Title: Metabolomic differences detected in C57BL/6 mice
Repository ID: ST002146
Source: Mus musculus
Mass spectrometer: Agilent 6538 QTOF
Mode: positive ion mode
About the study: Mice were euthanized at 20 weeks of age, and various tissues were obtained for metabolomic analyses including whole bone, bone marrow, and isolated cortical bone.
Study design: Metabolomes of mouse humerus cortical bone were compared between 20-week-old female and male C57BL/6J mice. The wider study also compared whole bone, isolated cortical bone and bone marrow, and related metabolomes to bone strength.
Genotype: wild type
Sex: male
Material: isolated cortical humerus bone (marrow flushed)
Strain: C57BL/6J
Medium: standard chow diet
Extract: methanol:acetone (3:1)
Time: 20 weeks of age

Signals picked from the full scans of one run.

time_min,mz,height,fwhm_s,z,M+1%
0.18,100.109,3.3e4,41,-,-
0.21,102.127,2.7e5,40,1,8
0.21,122.095,1.5e5,40,-,-
0.21,103.952,7.9e4,40,1,3
0.21,294.932,1.0e4,39,-,-
0.23,226.948,2.7e4,37,-,-
0.25,124.086,5.0e4,40,-,-
0.25,135.001,1.1e4,39,-,-
0.30,136.110,3.9e4,40,-,-
0.30,150.123,1.8e4,40,1,14
0.36,158.959,1.8e4,39,-,-
0.48,123.088,8.6e4,41,-,-
0.82,736.529,9.8e3,7,1,47
0.84,682.358,1.1e4,7,1,44
0.86,659.281,1.2e4,5,1,35
0.89,359.216,7.0e4,4,-,-
0.89,383.215,2.2e4,4,-,-
0.89,343.216,2.2e4,5,1,21
0.89,398.235,1.2e4,5,-,-
0.89,317.203,1.2e4,5,1,14
0.91,565.324,4.0e4,5,-,-
0.91,609.355,3.6e4,5,-,-
0.91,521.299,2.6e4,5,-,-
0.91,335.216,1.6e4,4,-,-
0.91,375.210,1.5e4,4,-,-
0.93,324.241,1.7e4,8,-,-
0.98,460.262,1.1e6,7,1,22
1.00,625.385,2.8e6,5,1,33
1.00,581.354,2.3e6,7,1,32
1.00,604.438,2.0e6,7,1,37
1.00,648.459,1.8e6,5,1,37
1.00,537.333,1.6e6,5,1,29
1.00,560.407,1.6e6,5,1,33
1.00,576.401,1.1e6,7,1,32
1.00,493.306,1.0e6,5,1,28
1.00,415.208,8.7e5,7,1,27
1.00,516.380,8.0e5,5,1,31
1.00,851.391,7.6e5,8,1,51
1.00,532.379,5.1e5,7,1,32
1.00,472.353,3.7e5,5,1,31
1.00,449.279,3.3e5,7,1,26
1.00,119.082,2.4e5,5,1,11
1.00,639.395,1.7e5,4,-,-
1.00,662.473,1.2e5,4,1,49
1.00,595.374,1.1e5,5,1,37
1.00,400.334,1.1e5,5,-,-
1.00,405.255,1.1e5,7,1,27
1.00,618.446,1.0e5,7,-,-
1.00,428.328,7.9e4,7,1,35
1.00,103.952,7.4e4,5,-,-
1.00,574.424,6.9e4,5,-,-
1.00,597.336,6.6e4,8,-,-
1.00,590.420,5.9e4,10,1,39
1.00,138.097,5.8e4,4,-,-
1.00,559.378,5.3e4,5,-,-
1.00,426.351,5.1e4,5,-,-
1.00,135.077,4.9e4,5,-,-
1.00,130.155,4.8e4,5,-,-
1.00,281.133,4.7e4,7,1,17
1.00,268.205,4.7e4,8,1,13
1.00,515.353,4.4e4,4,-,-
1.00,444.324,4.3e4,7,-,-
1.00,372.238,4.3e4,5,1,31
1.00,507.324,4.1e4,4,1,30
1.00,603.404,4.0e4,5,-,-
1.00,791.427,3.8e4,5,1,49
1.00,105.951,3.4e4,5,-,-
1.00,556.437,3.3e4,4,1,33
1.00,553.308,3.2e4,5,1,31
1.00,546.392,3.1e4,7,1,45
1.00,512.412,3.0e4,5,-,-
1.00,432.231,3.0e4,7,1,29
1.00,471.326,2.8e4,4,-,-
1.00,468.386,2.8e4,7,-,-
1.00,600.460,2.7e4,7,-,-
1.00,230.245,2.7e4,5,-,-
1.00,552.351,2.5e4,4,-,-
1.00,510.430,2.5e4,5,-,-
1.00,554.454,2.5e4,5,-,-
1.00,584.469,2.5e4,7,-,-
1.00,358.222,2.4e4,7,1,38
1.00,823.364,2.4e4,8,1,47
1.00,598.331,2.2e4,7,1,41
1.00,496.416,2.0e4,5,-,-
1.00,463.296,1.8e4,4,-,-
1.00,563.416,1.7e4,5,-,-
1.00,642.503,1.7e4,4,-,-
1.00,614.474,1.7e4,5,-,-
1.00,570.446,1.6e4,4,-,-
1.00,214.248,1.4e4,5,-,-
1.00,526.426,1.4e4,4,-,-
1.00,528.406,1.4e4,7,-,-
1.00,357.255,1.4e4,5,-,-
1.00,397.195,1.4e4,7,-,-
1.00,416.328,1.3e4,5,-,-
1.00,443.327,1.3e4,5,-,-
1.00,466.401,1.1e4,7,-,-
1.00,387.188,9.9e3,5,-,-
1.00,502.369,9.8e3,7,-,-
1.00,656.525,9.7e3,4,-,-
1.00,686.534,9.7e3,7,-,-
1.00,361.229,9.5e3,14,-,-
1.02,669.410,1.8e6,7,1,34
1.02,620.428,1.4e6,5,1,35
1.02,437.183,1.4e6,5,1,25
1.02,713.437,7.9e5,11,1,39
1.02,245.133,7.8e5,7,1,11
1.02,289.155,4.9e5,8,1,14
1.02,124.086,4.7e5,8,1,8
1.02,683.421,1.5e5,5,1,40
1.02,136.110,1.2e5,7,-,-
1.02,678.466,1.2e5,8,1,43
1.02,676.493,1.1e5,7,1,45
1.02,123.088,1.1e5,4,-,-
1.02,634.445,9.3e4,5,1,37
1.02,641.358,8.4e4,5,1,35
1.02,727.449,8.2e4,8,1,44
1.02,632.467,7.3e4,7,1,42
1.02,100.109,5.3e4,7,-,-
1.02,588.436,4.8e4,8,1,48
1.02,103.074,4.3e4,5,-,-
1.02,544.411,4.3e4,10,-,-
1.02,150.123,4.2e4,5,-,-
1.02,621.538,2.5e4,5,-,-
1.02,807.416,2.4e4,5,1,59
1.02,148.110,2.3e4,5,-,-
1.02,647.432,2.3e4,5,-,-
1.02,137.110,2.0e4,5,-,-
1.02,162.123,1.9e4,5,-,-
1.02,353.223,1.7e4,5,-,-
1.02,572.433,1.6e4,10,-,-
1.02,456.361,1.6e4,8,-,-
1.02,223.150,1.5e4,7,-,-
1.02,377.220,1.5e4,7,-,-
1.02,111.088,1.2e4,4,-,-
1.02,645.486,9.6e3,8,-,-
1.05,664.453,1.6e6,7,1,37
1.05,757.458,2.9e5,8,1,39
1.05,488.290,2.1e5,12,1,32
1.05,720.515,1.4e5,5,1,41
1.05,685.386,1.0e5,7,1,38
1.05,692.598,4.3e4,8,1,36
1.05,267.175,2.9e4,11,-,-
1.05,284.203,2.8e4,8,-,-
1.05,500.391,2.6e4,10,-,-
1.05,590.226,1.5e4,10,1,36
1.05,134.093,1.4e4,7,-,-
1.05,333.144,1.2e4,8,-,-
1.05,736.330,1.1e4,10,-,-
1.05,505.172,1.0e4,8,-,-
1.05,184.094,1.0e4,7,-,-
1.05,340.265,9.6e3,5,-,-
1.05,409.164,9.5e3,10,-,-
1.07,122.095,4.3e5,10,-,-
1.07,808.562,1.6e4,8,-,-
1.07,616.459,1.2e4,7,-,-
1.07,867.369,9.8e3,12,1,52
1.07,147.100,9.5e3,8,-,-
1.09,102.127,4.0e5,15,-,-
1.09,312.230,1.6e5,12,-,-
1.09,722.495,8.2e4,10,1,39
1.09,453.164,7.3e4,16,1,30
1.09,764.539,5.5e4,11,1,45
1.09,313.239,2.7e4,8,-,-
1.09,588.208,1.2e4,11,1,38
1.09,743.425,9.9e3,10,-,-
1.11,708.476,7.7e5,8,1,40
1.11,729.410,8.3e4,10,1,40
1.11,176.025,2.1e4,18,-,-
1.11,530.399,1.3e4,5,-,-
1.14,736.510,9.9e5,8,-,-
1.14,738.521,1.0e5,8,1,20
1.14,628.336,5.8e4,10,1,38
1.14,231.117,1.4e4,11,-,-
1.16,688.513,1.3e4,37,-,-
1.18,766.521,3.8e4,16,1,45
1.18,560.539,1.9e4,11,-,-
1.20,794.551,6.9e4,16,1,47
1.20,808.572,1.2e4,7,-,-
1.23,752.509,3.0e5,18,1,43
1.23,232.149,1.2e4,22,-,-
1.25,780.536,7.2e5,12,1,43
1.25,377.227,1.7e4,16,1,28
1.27,604.429,1.3e6,7,1,36
1.30,175.150,4.3e4,22,-,-
1.30,243.117,1.9e4,20,-,-
1.30,353.223,1.2e4,10,-,-
1.30,732.542,1.1e4,22,1,56
1.32,648.459,2.1e6,8,1,35
1.32,192.155,9.1e5,20,1,10
1.32,174.143,4.4e5,22,-,-
1.32,662.473,1.2e5,10,1,38
1.32,356.256,8.8e4,16,1,18
1.32,156.135,6.3e4,22,1,10
1.32,838.573,6.3e4,11,1,48
1.32,116.102,4.9e4,23,-,-
1.32,267.056,4.3e4,16,1,13
1.32,393.219,3.9e4,18,1,25
1.32,134.113,3.9e4,18,-,-
1.32,265.076,2.4e4,20,-,-
